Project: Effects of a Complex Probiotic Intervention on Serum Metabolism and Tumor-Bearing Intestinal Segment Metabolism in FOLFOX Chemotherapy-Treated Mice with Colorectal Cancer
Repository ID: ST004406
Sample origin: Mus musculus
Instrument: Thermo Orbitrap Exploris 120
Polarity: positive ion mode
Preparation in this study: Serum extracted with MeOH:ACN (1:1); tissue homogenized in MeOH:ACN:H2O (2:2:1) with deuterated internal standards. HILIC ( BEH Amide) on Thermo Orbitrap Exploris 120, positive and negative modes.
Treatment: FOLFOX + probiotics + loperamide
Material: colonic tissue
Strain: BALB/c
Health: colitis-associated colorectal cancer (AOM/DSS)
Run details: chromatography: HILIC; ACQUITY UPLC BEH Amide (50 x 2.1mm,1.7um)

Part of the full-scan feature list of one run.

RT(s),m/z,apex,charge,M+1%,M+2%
17,296.243,8.3e6,-,-,-
17,294.227,6.8e6,-,-,-
17,468.389,6.7e6,-,-,-
17,280.263,6.6e6,-,-,-
17,354.284,6.6e6,-,-,-
17,352.269,5.7e6,-,-,-
17,338.253,5.4e6,-,-,-
17,263.081,5.3e6,-,-,-
17,397.200,5.3e6,-,-,-
17,294.242,5.1e6,-,-,-
17,385.273,4.5e6,-,-,-
17,496.420,4.5e6,-,-,-
17,295.117,4.5e6,-,-,-
17,310.258,4.1e6,-,-,-
17,482.404,4.1e6,-,-,-
17,473.264,3.8e6,-,-,-
17,324.237,3.5e6,-,-,-
17,308.243,3.4e6,-,-,-
18,228.195,1.3e7,1,12,-
18,326.253,1.2e7,-,-,-
18,282.227,9.4e6,-,-,-
18,340.269,8.4e6,-,-,-
18,309.227,7.1e6,-,-,-
18,339.289,7.0e6,-,-,-
18,337.273,5.8e6,-,-,-
18,268.211,4.6e6,-,-,-
18,526.430,4.6e6,-,-,-
18,540.446,3.9e6,-,-,-
18,86.096,3.7e6,-,-,-
18,570.457,3.7e6,-,-,-
18,370.279,3.5e6,-,-,-
18,782.568,3.0e8,1,49,-
18,810.599,2.4e8,1,50,20
18,808.583,1.0e8,1,49,-
18,806.568,9.1e7,1,47,-
18,834.599,4.7e7,1,51,-
18,794.605,3.7e7,1,52,25
18,766.574,3.2e7,1,46,-
18,768.589,2.5e7,-,-,-
18,832.583,2.3e7,-,-,-
